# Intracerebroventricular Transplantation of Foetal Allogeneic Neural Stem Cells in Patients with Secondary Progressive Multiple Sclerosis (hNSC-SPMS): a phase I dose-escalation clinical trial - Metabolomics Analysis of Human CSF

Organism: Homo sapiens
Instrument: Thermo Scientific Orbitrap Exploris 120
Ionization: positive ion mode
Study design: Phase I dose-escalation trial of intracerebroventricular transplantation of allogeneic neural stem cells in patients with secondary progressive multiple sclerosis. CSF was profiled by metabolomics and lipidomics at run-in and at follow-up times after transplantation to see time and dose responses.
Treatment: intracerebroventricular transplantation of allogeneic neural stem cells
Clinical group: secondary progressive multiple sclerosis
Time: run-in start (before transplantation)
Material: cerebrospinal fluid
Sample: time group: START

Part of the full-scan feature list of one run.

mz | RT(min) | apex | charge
98.071 | 3.38 | 9.4e4 | -
153.113 | 3.38 | 8.7e4 | -
149.082 | 3.38 | 8.0e4 | -
138.103 | 3.38 | 7.4e4 | -
99.092 | 3.38 | 6.8e4 | -
101.035 | 3.38 | 6.7e4 | -
179.093 | 3.38 | 6.6e4 | -
108.068 | 3.38 | 6.4e4 | -
151.098 | 3.38 | 6.2e4 | -
161.082 | 3.38 | 6.0e4 | -
101.108 | 3.38 | 6.0e4 | -
131.082 | 3.38 | 5.5e4 | -
100.059 | 3.38 | 5.4e4 | -
160.074 | 3.38 | 5.0e4 | -
119.086 | 3.38 | 4.4e4 | -
138.066 | 3.38 | 4.3e4 | -
148.087 | 3.38 | 4.1e4 | -
176.106 | 3.38 | 3.8e4 | -
120.056 | 3.38 | 3.8e4 | -
140.118 | 3.38 | 3.8e4 | -
129.066 | 3.38 | 3.8e4 | -
109.076 | 3.38 | 3.7e4 | -
84.044 | 3.38 | 3.6e4 | -
341.305 | 3.38 | 4.3e5 | 1
739.607 | 3.38 | 2.3e5 | 1
449.285 | 3.38 | 8.3e4 | -
386.275 | 3.38 | 7.6e4 | 2
755.063 | 3.38 | 4.1e4 | -
565.430 | 3.38 | 4.5e4 | -
140.068 | 3.39 | 1.9e5 | 1
248.148 | 3.39 | 8.6e4 | 2
804.845 | 3.39 | 3.7e4 | -
267.268 | 3.39 | 4.4e4 | -
859.165 | 3.40 | 1.6e5 | 1
619.099 | 3.40 | 4.6e5 | 1
845.113 | 3.40 | 4.2e5 | 1
801.140 | 3.40 | 5.4e4 | 1
614.143 | 3.41 | 1.7e5 | -
805.149 | 3.41 | 1.4e5 | 1
806.244 | 3.41 | 1.3e5 | 1
615.143 | 3.41 | 1.3e5 | 1
840.157 | 3.41 | 1.0e5 | -
841.158 | 3.41 | 9.1e4 | 1
775.157 | 3.41 | 8.1e4 | 1
799.142 | 3.41 | 7.8e4 | -
800.142 | 3.41 | 6.4e4 | -
804.227 | 3.41 | 4.6e4 | 1
373.081 | 3.41 | 4.2e4 | -
556.173 | 3.41 | 1.2e5 | -
383.313 | 3.41 | 4.0e4 | -
686.183 | 3.42 | 2.5e5 | 1
218.920 | 3.42 | 7.9e4 | -
701.138 | 3.42 | 7.3e4 | 1
100.112 | 3.42 | 5.4e4 | -
171.149 | 3.42 | 4.9e4 | -
691.138 | 3.42 | 2.3e5 | 1
216.923 | 3.42 | 2.0e5 | -
770.135 | 3.42 | 6.5e4 | 1
110.522 | 3.42 | 4.3e4 | -
83.061 | 3.42 | 5.1e5 | -
124.087 | 3.42 | 4.9e5 | -
87.092 | 3.42 | 2.7e5 | -
126.103 | 3.42 | 2.3e5 | -
111.092 | 3.42 | 1.7e5 | -
649.125 | 3.42 | 1.5e5 | 1
101.071 | 3.42 | 1.3e5 | -
153.113 | 3.42 | 7.2e4 | -
149.082 | 3.42 | 3.9e4 | -
148.087 | 3.42 | 3.6e4 | -
135.003 | 3.43 | 1.0e5 | -
655.133 | 3.43 | 7.3e4 | 1
723.164 | 3.43 | 5.2e4 | 1
559.096 | 3.44 | 1.5e5 | 1
554.140 | 3.44 | 6.4e4 | 1
557.173 | 3.44 | 4.0e4 | -
521.118 | 3.45 | 4.4e4 | -
931.204 | 3.45 | 7.3e4 | 1
116.144 | 3.46 | 5.0e4 | -
326.877 | 3.46 | 5.0e4 | -
691.397 | 3.46 | 1.0e5 | 1
698.500 | 3.46 | 8.0e4 | 1
627.216 | 3.46 | 5.5e4 | -
83.060 | 3.47 | 1.6e5 | -
696.115 | 3.47 | 4.6e4 | 1
725.143 | 3.47 | 4.0e4 | 1
670.468 | 3.47 | 6.9e5 | 1
693.117 | 3.47 | 2.6e5 | 1
626.216 | 3.47 | 1.2e5 | -
859.130 | 3.47 | 9.4e4 | 1
631.172 | 3.47 | 8.6e4 | 1
688.162 | 3.47 | 7.9e4 | -
854.175 | 3.47 | 6.6e4 | 1
857.107 | 3.47 | 6.2e4 | -
653.441 | 3.47 | 4.8e4 | 1
709.148 | 3.47 | 4.2e4 | 1
696.484 | 3.47 | 3.9e4 | 1
769.135 | 3.48 | 1.1e5 | -
689.162 | 3.48 | 6.3e4 | 1
835.124 | 3.48 | 2.9e5 | 1
480.157 | 3.48 | 7.1e4 | -
